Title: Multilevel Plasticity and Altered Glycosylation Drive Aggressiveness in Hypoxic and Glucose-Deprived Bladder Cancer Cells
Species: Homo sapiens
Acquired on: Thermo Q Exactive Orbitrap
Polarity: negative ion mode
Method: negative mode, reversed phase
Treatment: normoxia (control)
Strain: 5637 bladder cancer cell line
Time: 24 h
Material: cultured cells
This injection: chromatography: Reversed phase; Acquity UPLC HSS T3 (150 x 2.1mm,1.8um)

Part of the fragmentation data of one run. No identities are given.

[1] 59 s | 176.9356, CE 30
Peak m/z:
78.958, 158.925, 176.935, 141.867
Height:
1.00, 0.27, 0.14, 0.06

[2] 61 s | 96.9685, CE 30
Peak m/z:
78.958, 96.969
Height:
1.00, 0.12

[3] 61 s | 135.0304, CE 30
Peak m/z:
92.024, 96.969, 135.030, 78.958, 65.013
Height:
1.00, 0.80, 0.80, 0.21, 0.03

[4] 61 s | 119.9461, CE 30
Peak m/z:
61.987
Height:
1.00

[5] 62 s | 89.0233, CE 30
Peak m/z:
89.023, 87.007, 73.216, 70.017
Height:
1.00, 0.02, 0.01, 0.01

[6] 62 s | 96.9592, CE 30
Peak m/z:
78.958, 96.959
Height:
1.00, 0.29

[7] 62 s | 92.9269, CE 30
Peak m/z:
92.927, 76.355, 68.183, 59.618, 80.765
Height:
1.00, 0.02, 0.02, 0.01, 0.01

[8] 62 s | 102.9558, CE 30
Peak m/z:
74.961, 74.023, 98.421, 92.523, 61.352, 52.224
Height:
1.00, 0.58, 0.56, 0.54, 0.53, 0.45

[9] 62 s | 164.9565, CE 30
Peak m/z:
96.969, 96.959, 78.958, 136.932
Height:
1.00, 0.32, 0.30, 0.21

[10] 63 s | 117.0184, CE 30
Peak m/z:
73.028, 117.018, 99.008, 59.012, 74.023
Height:
1.00, 0.15, 0.07, 0.03, 0.03

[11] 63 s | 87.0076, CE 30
Peak m/z:
87.008, 72.613, 85.220, 77.446, 78.167, 53.841, 56.831
Height:
1.00, 0.22, 0.21, 0.21, 0.21, 0.20, 0.20

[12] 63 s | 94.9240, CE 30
Peak m/z:
94.924, 79.956, 72.449, 52.424, 76.699
Height:
1.00, 0.03, 0.01, 0.01, 0.01

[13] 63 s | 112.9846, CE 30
Peak m/z:
68.995, 112.985
Height:
1.00, 0.03

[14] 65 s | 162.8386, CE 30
Peak m/z:
162.839, 87.089
Height:
1.00, 0.01

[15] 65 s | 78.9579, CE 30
Peak m/z:
78.958
Height:
1.00

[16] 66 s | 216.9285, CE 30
Peak m/z:
96.969, 96.959, 78.958, 127.869, 159.860, 154.898, 198.918, 170.893, 96.921, 157.863
Height:
1.00, 0.61, 0.60, 0.10, 0.08, 0.06, 0.05, 0.05, 0.05, 0.02

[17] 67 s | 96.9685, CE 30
Peak m/z:
78.958, 96.969
Height:
1.00, 0.12

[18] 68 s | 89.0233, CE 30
Peak m/z:
89.023, 87.008, 71.013, 86.689, 53.609
Height:
1.00, 0.02, 0.02, 0.02, 0.02

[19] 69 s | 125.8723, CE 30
Peak m/z:
125.873, 122.539, 111.316, 64.728, 72.227, 70.388, 56.150
Height:
1.00, 0.13, 0.12, 0.11, 0.10, 0.10, 0.10

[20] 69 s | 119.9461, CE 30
Peak m/z:
61.987
Height:
1.00

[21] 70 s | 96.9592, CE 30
Peak m/z:
78.958, 96.959
Height:
1.00, 0.28

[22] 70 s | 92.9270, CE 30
Peak m/z:
92.927, 67.753, 55.958, 57.560, 65.905
Height:
1.00, 0.02, 0.02, 0.02, 0.02

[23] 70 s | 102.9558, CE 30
Peak m/z:
74.961, 90.000, 69.331, 73.777, 50.423, 61.449, 57.443
Height:
1.00, 0.49, 0.47, 0.45, 0.45, 0.42, 0.38

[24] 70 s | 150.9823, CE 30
Peak m/z:
106.992, 136.016, 92.927, 63.002, 122.951, 108.019, 75.960, 50.043, 53.073
Height:
1.00, 0.56, 0.54, 0.43, 0.07, 0.05, 0.03, 0.03, 0.02

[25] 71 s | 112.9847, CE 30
Peak m/z:
68.995, 84.990, 69.033, 97.068, 85.028, 103.031
Height:
1.00, 0.03, 0.03, 0.03, 0.02, 0.02

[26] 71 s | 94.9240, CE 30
Peak m/z:
94.924, 71.217, 68.977, 53.162, 51.784
Height:
1.00, 0.05, 0.04, 0.04, 0.03

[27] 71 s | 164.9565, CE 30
Peak m/z:
96.969, 136.932, 78.958, 96.959, 108.936, 127.869, 129.866, 159.860, 149.009
Height:
1.00, 0.65, 0.35, 0.20, 0.09, 0.06, 0.04, 0.04, 0.02

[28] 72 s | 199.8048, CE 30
Peak m/z:
162.839, 164.836, 199.805
Height:
1.00, 0.88, 0.66

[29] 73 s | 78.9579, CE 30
Peak m/z:
78.958
Height:
1.00

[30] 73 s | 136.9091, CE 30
Peak m/z:
92.919, 78.958, 93.034, 108.021, 105.861, 83.095
Height:
1.00, 0.23, 0.18, 0.03, 0.03, 0.02

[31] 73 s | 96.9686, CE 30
Peak m/z:
78.958, 96.969
Height:
1.00, 0.12

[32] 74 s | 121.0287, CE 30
Peak m/z:
121.029, 61.987, 93.034, 112.886, 68.998
Height:
1.00, 0.55, 0.07, 0.04, 0.03

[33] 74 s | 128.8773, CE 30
Peak m/z:
128.877, 61.987, 83.049, 120.834
Height:
1.00, 0.46, 0.13, 0.08

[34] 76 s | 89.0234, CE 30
Peak m/z:
89.023, 71.013, 87.008
Height:
1.00, 0.04, 0.03

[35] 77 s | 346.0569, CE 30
Peak m/z:
78.958, 96.969, 134.047, 346.057, 150.980
Height:
1.00, 0.31, 0.16, 0.15, 0.03

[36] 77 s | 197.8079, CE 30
Peak m/z:
162.839, 197.808, 160.842, 61.987, 103.919, 101.137, 182.036, 103.059, 87.894
Height:
1.00, 0.37, 0.37, 0.06, 0.02, 0.02, 0.02, 0.02, 0.02

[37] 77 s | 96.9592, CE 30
Peak m/z:
78.958, 96.959
Height:
1.00, 0.37

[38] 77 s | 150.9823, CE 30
Peak m/z:
108.019, 126.030
Height:
1.00, 0.03

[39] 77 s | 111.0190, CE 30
Peak m/z:
111.019, 78.958, 89.290, 106.718, 63.300, 60.192, 70.235, 52.241, 55.984, 54.154
Height:
1.00, 0.02, 0.02, 0.01, 0.01, 0.01, 0.01, 0.01, 0.01, 0.01

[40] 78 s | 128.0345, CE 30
Peak m/z:
128.035, 82.029, 118.975, 84.044
Height:
1.00, 0.03, 0.01, 0.01

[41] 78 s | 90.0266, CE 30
Peak m/z:
90.027, 72.016, 63.098, 67.367, 57.292, 55.289
Height:
1.00, 0.02, 0.02, 0.02, 0.02, 0.01

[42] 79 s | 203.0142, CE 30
Peak m/z:
203.014, 135.031, 174.983, 129.004, 156.999, 92.024, 174.915, 155.868, 159.024, 194.090
Height:
1.00, 0.50, 0.14, 0.13, 0.08, 0.08, 0.03, 0.02, 0.02, 0.02

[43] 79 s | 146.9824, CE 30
Peak m/z:
89.023, 61.987, 87.924, 102.948, 129.019, 102.055, 85.028
Height:
1.00, 0.73, 0.25, 0.17, 0.09, 0.06, 0.03

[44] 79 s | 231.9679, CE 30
Peak m/z:
87.924, 96.969, 187.979, 186.865, 78.958, 103.919, 158.975, 192.062, 93.856, 114.942
Height:
1.00, 0.25, 0.19, 0.12, 0.10, 0.09, 0.08, 0.07, 0.06, 0.06

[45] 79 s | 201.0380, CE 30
Peak m/z:
89.023, 164.836, 166.833, 128.900, 163.839, 154.916, 78.958
Height:
1.00, 0.50, 0.13, 0.12, 0.04, 0.03, 0.03

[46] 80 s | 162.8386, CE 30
Peak m/z:
162.839
Height:
1.00

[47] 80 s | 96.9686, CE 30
Peak m/z:
78.958, 96.969
Height:
1.00, 0.12

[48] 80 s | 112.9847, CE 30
Peak m/z:
68.995, 112.985
Height:
1.00, 0.02

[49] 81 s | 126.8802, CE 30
Peak m/z:
126.880, 97.870, 64.993, 86.962, 85.029, 59.954
Height:
1.00, 0.04, 0.03, 0.03, 0.03, 0.03

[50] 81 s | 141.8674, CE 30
Peak m/z:
141.868, 123.902, 126.588, 119.592, 131.600, 118.690, 116.829, 57.234
Height:
1.00, 0.10, 0.08, 0.07, 0.06, 0.06, 0.06, 0.05

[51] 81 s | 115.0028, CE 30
Peak m/z:
71.013, 71.049, 59.013, 97.029
Height:
1.00, 0.85, 0.26, 0.12

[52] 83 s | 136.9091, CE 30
Peak m/z:
92.919, 93.034, 78.958, 93.028, 122.982, 122.894, 79.991
Height:
1.00, 0.15, 0.11, 0.06, 0.03, 0.03, 0.02

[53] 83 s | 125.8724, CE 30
Peak m/z:
125.873, 122.894, 122.081, 79.981
Height:
1.00, 0.20, 0.15, 0.12

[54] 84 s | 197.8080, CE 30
Peak m/z:
162.839, 197.808, 160.842, 123.901, 103.919, 122.893, 61.987, 130.086
Height:
1.00, 0.47, 0.39, 0.06, 0.06, 0.04, 0.04, 0.04

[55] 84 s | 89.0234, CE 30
Peak m/z:
89.023, 71.013, 87.007, 81.010
Height:
1.00, 0.05, 0.01, 0.01

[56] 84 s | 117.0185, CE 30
Peak m/z:
73.028, 117.019, 99.008
Height:
1.00, 0.14, 0.10

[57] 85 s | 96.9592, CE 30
Peak m/z:
78.958, 96.959, 79.956
Height:
1.00, 0.41, 0.02

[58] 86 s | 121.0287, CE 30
Peak m/z:
121.029, 61.987, 93.033, 102.115
Height:
1.00, 0.26, 0.17, 0.04

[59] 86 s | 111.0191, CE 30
Peak m/z:
111.019, 78.958, 69.350
Height:
1.00, 0.10, 0.05

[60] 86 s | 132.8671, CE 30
Peak m/z:
132.867, 96.969, 115.003, 88.039, 71.013, 78.958, 103.074, 89.043, 66.024
Height:
1.00, 0.69, 0.50, 0.40, 0.20, 0.07, 0.03, 0.03, 0.02

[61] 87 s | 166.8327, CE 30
Peak m/z:
166.833, 138.929, 78.958, 61.987, 78.908, 90.953
Height:
1.00, 0.80, 0.23, 0.05, 0.03, 0.03

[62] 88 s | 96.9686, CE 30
Peak m/z:
78.958, 96.968, 79.956
Height:
1.00, 0.13, 0.02

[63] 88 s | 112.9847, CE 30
Peak m/z:
68.995, 112.985
Height:
1.00, 0.04

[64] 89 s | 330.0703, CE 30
Peak m/z:
61.987, 165.244, 165.296, 228.569
Height:
1.00, 0.04, 0.03, 0.02

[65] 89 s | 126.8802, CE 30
Peak m/z:
126.880, 74.198, 120.444, 52.363, 51.916
Height:
1.00, 0.03, 0.03, 0.03, 0.02

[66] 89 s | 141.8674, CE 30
Peak m/z:
141.867, 123.901, 92.629, 111.502, 133.418, 86.822, 83.420, 66.820, 55.826, 85.343
Height:
1.00, 0.19, 0.07, 0.06, 0.06, 0.05, 0.05, 0.04, 0.04, 0.04

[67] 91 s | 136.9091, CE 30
Peak m/z:
92.919, 93.034, 87.924, 78.958, 108.021
Height:
1.00, 0.16, 0.04, 0.03, 0.03

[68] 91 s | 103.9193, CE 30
Peak m/z:
103.919, 59.013, 94.293, 85.175, 61.141, 67.193, 58.230
Height:
1.00, 0.04, 0.04, 0.04, 0.04, 0.03, 0.03

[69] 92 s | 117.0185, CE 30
Peak m/z:
73.028, 117.019, 99.008
Height:
1.00, 0.14, 0.08

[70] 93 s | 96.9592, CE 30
Peak m/z:
78.958, 96.959, 79.956
Height:
1.00, 0.43, 0.03

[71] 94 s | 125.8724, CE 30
Peak m/z:
125.872, 117.371, 57.878
Height:
1.00, 0.17, 0.15

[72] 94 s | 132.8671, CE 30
Peak m/z:
132.867, 96.969, 88.039, 115.003, 78.958, 71.013, 125.855, 72.991, 121.989, 58.927
Height:
1.00, 0.37, 0.30, 0.17, 0.11, 0.10, 0.03, 0.02, 0.02, 0.02

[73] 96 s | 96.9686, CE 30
Peak m/z:
78.958, 96.968, 79.956
Height:
1.00, 0.12, 0.02

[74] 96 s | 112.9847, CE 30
Peak m/z:
68.995, 112.985
Height:
1.00, 0.03

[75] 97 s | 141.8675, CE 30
Peak m/z:
141.867, 123.901, 96.963, 106.905
Height:
1.00, 0.17, 0.05, 0.04

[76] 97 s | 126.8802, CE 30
Peak m/z:
126.880, 67.807, 73.187, 68.613, 111.599, 53.234, 54.706
Height:
1.00, 0.03, 0.03, 0.03, 0.03, 0.03, 0.02

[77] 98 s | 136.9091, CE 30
Peak m/z:
92.919, 93.034, 87.924, 108.021, 135.002
Height:
1.00, 0.11, 0.03, 0.03, 0.02

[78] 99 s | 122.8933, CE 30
Peak m/z:
122.893, 78.997, 79.956, 94.992, 94.980, 87.924, 95.013, 61.987
Height:
1.00, 0.41, 0.16, 0.13, 0.11, 0.10, 0.09, 0.08

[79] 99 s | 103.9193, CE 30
Peak m/z:
103.919, 57.033, 61.987, 87.007
Height:
1.00, 0.05, 0.03, 0.03

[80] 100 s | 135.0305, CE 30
Peak m/z:
92.024, 135.030, 90.997, 96.969, 91.922, 90.924, 65.013, 110.862, 61.987
Height:
1.00, 0.98, 0.13, 0.12, 0.10, 0.04, 0.03, 0.03, 0.02

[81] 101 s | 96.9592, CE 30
Peak m/z:
78.958, 96.959, 79.956
Height:
1.00, 0.46, 0.02

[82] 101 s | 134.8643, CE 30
Peak m/z:
134.865, 92.024, 90.997, 90.924, 96.969, 65.013, 91.922, 73.902, 59.028
Height:
1.00, 0.77, 0.12, 0.04, 0.03, 0.02, 0.02, 0.02, 0.02

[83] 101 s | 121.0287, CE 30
Peak m/z:
121.029, 93.034, 61.987, 89.940, 66.947
Height:
1.00, 0.20, 0.14, 0.04, 0.03

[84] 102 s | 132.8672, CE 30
Peak m/z:
132.867, 88.039, 96.969, 115.003, 71.012, 78.958, 104.976, 66.894
Height:
1.00, 0.21, 0.21, 0.11, 0.09, 0.02, 0.02, 0.01

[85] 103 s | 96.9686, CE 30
Peak m/z:
78.958, 96.968, 79.956
Height:
1.00, 0.12, 0.03

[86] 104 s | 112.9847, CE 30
Peak m/z:
68.995, 112.985
Height:
1.00, 0.03

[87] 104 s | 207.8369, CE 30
Peak m/z:
127.869, 103.919, 162.839, 61.987, 159.860, 87.924, 162.983, 125.873, 118.992, 163.847
Height:
1.00, 0.88, 0.81, 0.72, 0.68, 0.65, 0.58, 0.57, 0.47, 0.40

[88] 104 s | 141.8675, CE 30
Peak m/z:
141.867, 123.901, 98.903, 107.677, 73.719
Height:
1.00, 0.16, 0.04, 0.03, 0.03

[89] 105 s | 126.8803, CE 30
Peak m/z:
126.880, 66.881
Height:
1.00, 0.03

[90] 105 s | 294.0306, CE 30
Peak m/z:
147.045, 164.071, 294.030, 127.966, 173.972, 164.927, 164.060, 136.932, 61.987, 136.909
Height:
1.00, 0.99, 0.98, 0.87, 0.85, 0.19, 0.17, 0.13, 0.13, 0.12

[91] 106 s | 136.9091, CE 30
Peak m/z:
92.919, 93.034, 87.924, 108.021
Height:
1.00, 0.11, 0.03, 0.03

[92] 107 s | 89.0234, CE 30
Peak m/z:
89.023, 71.013, 87.008, 53.181, 55.875, 56.182, 81.284, 57.742
Height:
1.00, 0.04, 0.02, 0.02, 0.02, 0.02, 0.02, 0.02

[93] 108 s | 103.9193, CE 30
Peak m/z:
103.919, 61.987, 87.924, 59.974
Height:
1.00, 0.05, 0.03, 0.02

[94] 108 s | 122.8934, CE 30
Peak m/z:
122.893, 78.997, 94.992, 95.013, 87.924, 79.956
Height:
1.00, 0.45, 0.22, 0.19, 0.16, 0.12

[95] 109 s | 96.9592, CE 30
Peak m/z:
78.958, 96.959, 79.956
Height:
1.00, 0.53, 0.03

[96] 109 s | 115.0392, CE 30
Peak m/z:
71.049, 115.039, 59.013, 97.029, 86.971
Height:
1.00, 0.34, 0.11, 0.07, 0.05

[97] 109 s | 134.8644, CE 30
Peak m/z:
134.865, 92.024, 90.997, 90.924, 91.922, 96.969
Height:
1.00, 0.41, 0.14, 0.05, 0.03, 0.02

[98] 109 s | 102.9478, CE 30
Peak m/z:
87.924, 59.013, 57.034
Height:
1.00, 0.24, 0.17

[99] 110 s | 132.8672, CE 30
Peak m/z:
132.867, 96.969, 115.003, 88.039, 71.012, 78.958, 87.115, 69.975, 80.003
Height:
1.00, 0.20, 0.12, 0.11, 0.10, 0.03, 0.02, 0.02, 0.02

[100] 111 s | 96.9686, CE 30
Peak m/z:
78.958, 96.968, 79.956
Height:
1.00, 0.12, 0.03
